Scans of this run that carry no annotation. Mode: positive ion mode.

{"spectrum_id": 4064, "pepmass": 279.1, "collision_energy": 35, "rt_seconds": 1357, "peakList": [[127.0, 4], [145.0, 18], [162.9, 42], [164.1, 3], [180.0, 100], [181.1, 5], [234.8, 18], [261.5, 13], [262.1, 100], [263.2, 7]]}

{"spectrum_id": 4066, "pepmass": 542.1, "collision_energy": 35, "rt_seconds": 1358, "peakList": [[281.1, 7], [411.5, 100], [412.1, 24]]}

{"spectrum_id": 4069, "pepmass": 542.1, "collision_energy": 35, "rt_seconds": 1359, "peakList": [[281.1, 4], [411.7, 100]]}

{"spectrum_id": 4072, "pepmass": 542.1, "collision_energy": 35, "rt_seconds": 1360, "peakList": [[281.2, 5], [411.7, 100]]}

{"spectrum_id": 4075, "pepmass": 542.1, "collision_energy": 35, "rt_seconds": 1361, "peakList": [[281.2, 5], [410.7, 4], [411.7, 100]]}

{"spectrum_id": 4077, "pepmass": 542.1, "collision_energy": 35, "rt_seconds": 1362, "peakList": [[281.2, 5], [410.8, 4], [411.7, 100]]}

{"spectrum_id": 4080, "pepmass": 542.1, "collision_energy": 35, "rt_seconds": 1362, "peakList": [[281.3, 5], [411.7, 100]]}

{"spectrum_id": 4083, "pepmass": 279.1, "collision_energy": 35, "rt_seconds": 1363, "peakList": [[127.0, 3], [145.0, 17], [163.0, 44], [180.0, 100], [181.1, 4], [234.9, 15], [262.1, 100], [263.1, 11]]}

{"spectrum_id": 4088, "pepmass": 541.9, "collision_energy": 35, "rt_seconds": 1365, "peakList": [[281.1, 5], [410.7, 3], [411.6, 100]]}

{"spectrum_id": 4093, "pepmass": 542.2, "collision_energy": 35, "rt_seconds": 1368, "peakList": [[281.3, 4], [410.9, 5], [411.7, 100]]}

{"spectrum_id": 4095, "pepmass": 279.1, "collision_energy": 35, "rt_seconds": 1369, "peakList": [[145.0, 16], [162.4, 4], [163.0, 39], [180.0, 85], [181.1, 4], [234.5, 7], [235.2, 6], [262.1, 100], [263.2, 9]]}

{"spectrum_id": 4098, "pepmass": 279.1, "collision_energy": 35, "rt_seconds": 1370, "peakList": [[145.0, 18], [162.9, 45], [180.0, 89], [181.1, 4], [234.9, 15], [262.1, 100], [263.2, 10]]}

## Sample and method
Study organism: Lotus japonicus
Acquired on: LTQ-FT (Thermo Fisher Scientific)
Run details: tissue: leaf; organism: Lotus japonicus; ecotype: B-129
Study: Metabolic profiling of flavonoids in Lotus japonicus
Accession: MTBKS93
